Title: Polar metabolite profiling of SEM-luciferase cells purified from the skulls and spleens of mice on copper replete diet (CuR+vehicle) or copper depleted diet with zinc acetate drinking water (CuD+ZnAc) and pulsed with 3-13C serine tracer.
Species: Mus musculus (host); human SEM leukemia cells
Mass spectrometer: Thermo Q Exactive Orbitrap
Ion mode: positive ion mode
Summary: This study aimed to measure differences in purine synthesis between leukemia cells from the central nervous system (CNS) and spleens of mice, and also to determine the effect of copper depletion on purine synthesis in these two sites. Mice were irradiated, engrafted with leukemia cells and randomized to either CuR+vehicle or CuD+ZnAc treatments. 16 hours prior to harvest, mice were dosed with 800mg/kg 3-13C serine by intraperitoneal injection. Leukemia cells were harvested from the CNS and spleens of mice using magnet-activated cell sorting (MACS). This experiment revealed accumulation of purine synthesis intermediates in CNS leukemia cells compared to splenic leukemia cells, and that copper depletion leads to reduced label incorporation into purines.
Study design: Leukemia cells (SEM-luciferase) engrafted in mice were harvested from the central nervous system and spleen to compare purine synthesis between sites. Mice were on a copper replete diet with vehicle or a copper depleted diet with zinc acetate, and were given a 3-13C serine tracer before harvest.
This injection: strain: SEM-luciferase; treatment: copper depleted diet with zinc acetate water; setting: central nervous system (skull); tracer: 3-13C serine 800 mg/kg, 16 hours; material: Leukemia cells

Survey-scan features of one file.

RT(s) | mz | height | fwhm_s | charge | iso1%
563 | 608.054 | 4.5e7 | 11 | 1 | 20
563 | 293.088 | 2.7e7 | 21 | - | -
563 | 625.081 | 4.6e6 | 11 | 1 | 22
563 | 260.045 | 1.8e6 | 13 | 1 | 16
563 | 166.070 | 1.6e6 | 19 | - | -
564 | 204.085 | 1.3e7 | 11 | 1 | 9
564 | 138.054 | 6.6e6 | 10 | 1 | 8
564 | 191.065 | 2.1e6 | 15 | - | -
564 | 131.117 | 1.9e6 | 34 | - | -
565 | 630.036 | 4.2e6 | 10 | 1 | 24
565 | 404.987 | 3.1e6 | 13 | 1 | 17
565 | 422.013 | 2.2e6 | 11 | 1 | 13
566 | 139.122 | 6.7e6 | 15 | - | -
566 | 615.120 | 3.3e6 | 11 | 1 | 24
567 | 324.045 | 1.9e6 | 13 | 1 | 11
568 | 137.045 | 6.8e6 | 5 | - | -
568 | 466.033 | 1.8e6 | 9 | 1 | 12
569 | 749.076 | 1.0e7 | 9 | 1 | 22
569 | 569.022 | 9.7e6 | 10 | 1 | 18
569 | 231.093 | 4.6e6 | 17 | 1 | 13
571 | 890.098 | 4.5e6 | 9 | 1 | 27
571 | 710.041 | 3.4e6 | 10 | 1 | 21
572 | 104.107 | 6.3e7 | 14 | - | -
573 | 137.045 | 1.6e7 | 5 | - | -
575 | 130.158 | 5.4e6 | 200 | - | -
575 | 142.021 | 2.0e6 | 11 | - | -
576 | 490.044 | 3.7e7 | 14 | 1 | 19
576 | 349.038 | 2.8e7 | 17 | 1 | 16
576 | 137.045 | 1.8e7 | 10 | 1 | 11
576 | 706.069 | 1.7e7 | 10 | 1 | 17
576 | 631.058 | 1.5e7 | 11 | 1 | 25
576 | 772.080 | 5.7e6 | 11 | 1 | 25
576 | 776.580 | 4.5e6 | 8 | 1 | 16
576 | 446.020 | 4.0e6 | 18 | 1 | 10
576 | 325.078 | 3.6e6 | 16 | 1 | 11
576 | 188.175 | 2.9e6 | 18 | 1 | 13
576 | 913.103 | 2.3e6 | 9 | 1 | 22
576 | 917.604 | 2.2e6 | 6 | - | -
576 | 635.559 | 2.0e6 | 9 | 2 | 46
576 | 587.031 | 2.0e6 | 14 | 1 | 10
576 | 646.550 | 1.6e6 | 9 | - | -
577 | 142.026 | 2.6e8 | 19 | 1 | 0
577 | 283.036 | 2.3e8 | 15 | 1 | 6
577 | 424.042 | 9.4e7 | 13 | 1 | 8
577 | 565.050 | 3.4e7 | 13 | 1 | 13
577 | 305.016 | 8.8e6 | 24 | 1 | 7
577 | 847.092 | 8.1e6 | 9 | 1 | 21
577 | 277.130 | 5.2e6 | 10 | 1 | 12
577 | 809.585 | 2.2e6 | 8 | 2 | 49
577 | 706.571 | 1.8e6 | 8 | - | -
577 | 777.082 | 1.7e6 | 8 | - | -
579 | 143.029 | 6.8e6 | 16 | - | -
582 | 104.107 | 7.7e7 | 11 | - | -
583 | 804.048 | 2.4e6 | 8 | 1 | 19
585 | 102.127 | 9.6e6 | 31 | - | -
585 | 88.112 | 2.9e6 | 13 | - | -
585 | 663.026 | 2.1e6 | 8 | 1 | 17
587 | 105.110 | 4.6e6 | 13 | 1 | 5
588 | 164.008 | 9.1e6 | 32 | 1 | 4
588 | 205.033 | 1.8e6 | 33 | - | -
589 | 293.088 | 1.4e7 | 24 | 1 | 11
589 | 647.424 | 6.8e6 | 58 | 1 | 45
594 | 465.049 | 5.7e6 | 11 | 1 | 14
594 | 136.061 | 4.8e6 | 25 | - | -
594 | 74.096 | 4.6e6 | 11 | - | -
594 | 112.050 | 3.6e6 | 15 | 1 | 6
595 | 102.127 | 1.0e7 | 33 | 1 | 7
595 | 476.063 | 2.0e6 | 12 | 1 | 14
596 | 88.112 | 4.2e6 | 10 | - | -
596 | 263.116 | 1.8e6 | 13 | 1 | 9
597 | 335.060 | 1.0e7 | 13 | 1 | 11
597 | 105.110 | 2.5e6 | 5 | - | -
603 | 338.062 | 2.7e6 | 15 | - | -
604 | 499.993 | 1.8e6 | 14 | 1 | 13
606 | 223.071 | 4.6e6 | 15 | 1 | 11
608 | 112.050 | 4.6e6 | 7 | 1 | 5
610 | 324.045 | 2.3e7 | 15 | 1 | 9
610 | 588.052 | 5.4e6 | 13 | 1 | 16
611 | 447.042 | 4.8e7 | 14 | 1 | 12
611 | 136.061 | 4.1e6 | 13 | - | -
611 | 346.025 | 2.8e6 | 14 | 1 | 10
611 | 469.020 | 1.9e6 | 14 | 1 | 16
620 | 136.061 | 6.4e6 | 5 | - | -
620 | 88.112 | 5.8e6 | 30 | - | -
622 | 104.106 | 2.1e7 | 9 | - | -
622 | 118.086 | 1.4e7 | 61 | - | -
622 | 102.127 | 7.7e6 | 13 | - | -
622 | 648.987 | 5.8e6 | 16 | 1 | 22
627 | 507.969 | 1.7e8 | 16 | 1 | 17
627 | 529.952 | 8.6e6 | 17 | 1 | 16
627 | 428.011 | 5.6e6 | 24 | - | -
627 | 444.354 | 1.7e6 | 305 | - | -
627 | 570.964 | 1.6e6 | 16 | - | -
629 | 136.061 | 9.9e6 | 35 | - | -
630 | 584.054 | 1.3e7 | 16 | 1 | 18
630 | 589.009 | 1.6e6 | 18 | - | -
633 | 104.106 | 3.4e7 | 7 | - | -
633 | 911.977 | 2.2e6 | 13 | 1 | 29
634 | 404.987 | 3.6e7 | 17 | 1 | 10
634 | 348.054 | 3.8e6 | 25 | - | -
634 | 291.120 | 3.1e6 | 12 | 1 | 11
634 | 116.070 | 2.3e6 | 8 | - | -
635 | 422.013 | 2.3e7 | 16 | 1 | 11
637 | 364.048 | 3.6e7 | 14 | 1 | 14
637 | 426.966 | 3.1e6 | 16 | 1 | 10
638 | 152.056 | 4.9e6 | 14 | 1 | 9
640 | 386.028 | 2.3e6 | 15 | 1 | 16
642 | 177.050 | 1.7e6 | 10 | - | -
643 | 205.116 | 1.7e6 | 13 | - | -
646 | 104.107 | 4.5e7 | 15 | - | -
646 | 88.112 | 5.4e6 | 84 | - | -
650 | 375.095 | 1.0e7 | 14 | 1 | 16
653 | 427.070 | 3.6e6 | 13 | 1 | 19
657 | 277.093 | 3.4e6 | 13 | 1 | 12
657 | 706.193 | 1.6e6 | 22 | - | -
658 | 618.165 | 1.6e6 | 25 | - | -
661 | 242.636 | 5.9e6 | 13 | 2 | 23
661 | 305.086 | 1.6e6 | 14 | 1 | 13
664 | 404.003 | 2.0e7 | 13 | 1 | 11
664 | 618.040 | 2.1e6 | 29 | - | -
664 | 425.984 | 2.0e6 | 14 | 1 | 10
664 | 617.789 | 1.7e6 | 28 | 1 | 11
665 | 617.914 | 1.9e6 | 35 | - | -
674 | 136.061 | 4.5e6 | 20 | - | -
679 | 238.033 | 2.9e6 | 12 | 1 | 8
681 | 746.065 | 4.2e6 | 13 | 1 | 29
685 | 175.143 | 3.8e6 | 19 | 1 | 9
686 | 590.055 | 1.8e6 | 13 | 1 | 21
688 | 203.148 | 3.4e7 | 17 | 1 | 9
688 | 621.410 | 2.2e6 | 34 | - | -
688 | 828.058 | 2.0e6 | 53 | 3 | 85
689 | 613.125 | 3.3e7 | 13 | 1 | 28
689 | 710.044 | 4.2e6 | 40 | - | -
689 | 709.758 | 3.4e6 | 40 | - | -
689 | 262.043 | 2.1e6 | 85 | - | -
689 | 616.128 | 2.1e6 | 13 | 1 | 25
689 | 828.225 | 2.1e6 | 53 | - | -
689 | 635.107 | 1.9e6 | 12 | 1 | 27
689 | 621.285 | 1.8e6 | 29 | - | -
690 | 709.901 | 4.1e6 | 40 | 1 | 6
692 | 307.071 | 2.3e6 | 13 | 2 | 23
692 | 621.535 | 1.6e6 | 32 | - | -
696 | 710.188 | 3.6e6 | 31 | - | -
696 | 710.331 | 2.2e6 | 31 | - | -
700 | 484.946 | 3.2e7 | 14 | 1 | 10
700 | 501.972 | 2.4e7 | 14 | 1 | 10
700 | 506.925 | 3.8e6 | 16 | 1 | 12
703 | 444.006 | 2.2e7 | 15 | 1 | 13
707 | 74.096 | 6.6e6 | 193 | - | -
712 | 215.014 | 3.6e6 | 10 | 1 | 7
714 | 365.030 | 4.6e6 | 13 | 1 | 16
715 | 361.023 | 1.9e6 | 18 | 1 | 14
719 | 606.050 | 2.8e6 | 12 | 1 | 21
719 | 340.987 | 1.7e6 | 21 | 1 | 8
720 | 483.962 | 2.0e7 | 13 | 1 | 10
720 | 505.942 | 1.8e6 | 15 | 1 | 11
734 | 464.052 | 1.1e7 | 12 | 1 | 21
734 | 306.081 | 2.2e6 | 12 | 1 | 12
739 | 369.231 | 1.9e6 | 27 | 1 | 20
740 | 189.159 | 4.4e6 | 23 | 1 | 10
747 | 424.079 | 1.9e6 | 13 | 1 | 17
753 | 191.138 | 4.1e6 | 19 | 1 | 9
756 | 116.070 | 8.3e6 | 28 | 1 | 6
756 | 133.097 | 6.1e6 | 24 | 1 | 6
756 | 115.086 | 1.8e6 | 24 | 1 | 6
763 | 523.964 | 2.0e7 | 14 | 1 | 14
763 | 545.946 | 1.8e6 | 17 | 1 | 14
766 | 250.032 | 1.9e6 | 14 | - | -
770 | 118.086 | 1.5e7 | 194 | - | -
770 | 189.134 | 1.8e6 | 23 | 1 | 8
784 | 161.128 | 4.1e6 | 19 | 1 | 8
787 | 455.055 | 2.1e6 | 12 | 1 | 18
790 | 74.096 | 5.3e6 | 5 | - | -
813 | 344.042 | 2.5e7 | 9 | 1 | 12
813 | 367.116 | 6.1e6 | 10 | 1 | 16
813 | 360.016 | 4.6e6 | 9 | 1 | 11
814 | 322.063 | 6.3e7 | 14 | 1 | 13
814 | 665.094 | 7.0e6 | 8 | 1 | 25
814 | 304.054 | 6.4e6 | 13 | 1 | 12
814 | 194.044 | 1.6e6 | 14 | 1 | 11
814 | 286.046 | 1.6e6 | 12 | 1 | 15
815 | 276.062 | 2.2e6 | 13 | 1 | 12
818 | 468.153 | 3.5e6 | 10 | 1 | 19
819 | 246.175 | 4.3e6 | 23 | 1 | 13
823 | 714.526 | 1.8e6 | 37 | - | -
824 | 212.093 | 3.7e6 | 33 | - | -
825 | 147.112 | 1.0e8 | 21 | 1 | 7
825 | 130.086 | 2.9e7 | 21 | 1 | 6
825 | 188.175 | 9.9e6 | 57 | 1 | 9
825 | 84.080 | 3.3e6 | 22 | 1 | 5
825 | 137.103 | 1.6e6 | 21 | - | -
828 | 155.126 | 3.4e6 | 21 | - | -
830 | 714.693 | 2.5e6 | 33 | - | -
832 | 714.609 | 2.0e6 | 35 | - | -
837 | 714.860 | 1.5e6 | 29 | - | -
838 | 136.061 | 2.1e6 | 27 | - | -
858 | 175.118 | 1.4e8 | 28 | 1 | 7
858 | 176.115 | 1.9e6 | 26 | 1 | 8
859 | 185.126 | 1.8e7 | 28 | - | -
882 | 189.134 | 3.4e6 | 27 | 1 | 8
915 | 74.096 | 6.2e6 | 11 | - | -
925 | 74.096 | 7.1e6 | 14 | - | -
936 | 338.327 | 1.7e6 | 123 | 1 | 25
963 | 74.096 | 6.6e6 | 19 | - | -
985 | 74.096 | 6.6e6 | 18 | - | -
1018 | 74.096 | 5.1e6 | 9 | - | -
1022 | 74.096 | 5.5e6 | 14 | - | -
1039 | 128.953 | 3.0e6 | 24 | - | -
1047 | 128.953 | 3.5e6 | 7 | - | -
